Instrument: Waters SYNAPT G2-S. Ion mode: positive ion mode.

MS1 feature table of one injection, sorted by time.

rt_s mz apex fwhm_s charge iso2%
319 177.956 3.0e2 33 - -
319 267.055 2.6e2 23 - -
323 331.207 9.3e2 43 - -
323 116.975 4.4e2 157 - -
323 116.951 4.0e2 61 - -
323 196.911 3.8e2 64 - -
323 213.921 2.5e2 31 - -
327 175.075 2.2e3 20 - -
327 203.106 1.8e3 12 - -
327 393.145 1.7e3 31 - -
327 126.971 1.1e3 170 - -
327 117.935 9.8e2 117 - -
327 130.966 9.7e2 68 - -
327 114.971 8.2e2 76 - -
327 316.210 8.2e2 28 - -
327 289.141 5.0e2 28 - -
327 131.950 5.0e2 69 - -
330 137.096 2.5e3 20 - -
330 431.186 2.4e3 40 - -
330 140.068 2.4e3 53 - -
330 125.986 1.4e3 101 - -
330 141.958 1.2e3 44 - -
330 158.961 8.2e2 165 - -
330 141.983 7.2e2 57 - -
330 192.948 6.2e2 20 - -
330 209.927 4.6e2 73 - -
330 179.916 2.6e2 64 - -
335 268.909 1.3e3 64 - -
335 166.084 9.9e2 61 - -
335 245.075 6.8e2 41 - -
335 142.966 6.3e2 194 - -
339 345.186 2.2e3 25 - -
339 399.160 1.1e3 28 - -
339 295.162 7.7e2 32 - -
339 184.884 3.5e2 76 - -
343 373.144 1.7e3 21 - -
347 221.115 1.5e3 24 - -
347 223.131 1.2e3 28 - -
347 367.171 9.3e2 29 - -
347 414.269 5.8e2 28 - -
352 473.196 2.6e3 28 - -
352 225.111 4.3e2 28 - -
355 333.201 2.0e3 12 - -
355 309.131 1.2e3 15 - -
355 171.149 7.8e2 177 - -
359 217.122 2.6e3 29 - -
359 163.111 1.4e3 69 - -
359 187.111 1.3e3 44 - -
359 467.186 1.2e3 62 - -
359 236.167 9.6e2 86 - -
359 183.116 7.8e2 29 - -
363 201.163 2.3e3 70 - -
363 506.199 2.2e3 22 - -
363 435.159 1.7e3 54 - -
363 302.138 1.6e3 37 - -
367 107.085 2.6e3 61 - -
367 149.132 2.3e3 71 - -
367 499.212 2.2e3 32 - -
367 129.068 2.0e3 37 - -
367 377.191 2.0e3 63 - -
367 471.216 2.0e3 32 - -
367 107.049 1.8e3 22 - -
367 433.143 1.4e3 20 - -
367 185.132 1.2e3 83 - -
367 335.219 1.1e3 79 - -
367 379.172 9.5e2 24 - -
367 165.069 9.0e2 106 - -
367 395.203 8.9e2 25 - -
372 109.101 2.4e3 66 - -
372 527.243 1.9e3 41 - -
372 173.132 1.5e3 83 - -
376 301.181 2.6e3 20 - -
376 315.176 2.0e3 37 - -
376 233.153 1.9e3 66 - -
376 384.234 1.6e3 34 - -
376 173.095 1.6e3 79 - -
376 157.101 1.2e3 83 - -
376 305.136 9.4e2 42 - -
376 155.085 9.3e2 66 - -
376 351.176 8.6e2 99 - -
376 211.146 8.1e2 41 - -
380 233.116 2.5e3 16 - -
380 172.975 2.5e3 53 - -
380 231.137 2.0e3 20 - -
380 232.995 1.6e3 66 - -
380 143.086 1.6e3 66 - -
380 137.096 1.5e3 29 - -
380 362.197 1.1e3 24 - -
380 309.166 1.0e3 78 - -
380 325.197 8.7e2 54 - -
380 109.064 6.5e2 37 - -
384 382.257 2.0e3 49 - -
384 393.221 2.0e3 29 - -
384 401.209 1.6e3 20 - -
384 427.191 1.6e3 42 - -
384 339.176 1.6e3 54 - -
384 175.111 1.6e3 58 - -
384 283.149 1.4e3 24 - -
384 171.116 1.3e3 57 - -
384 395.239 1.3e3 66 - -
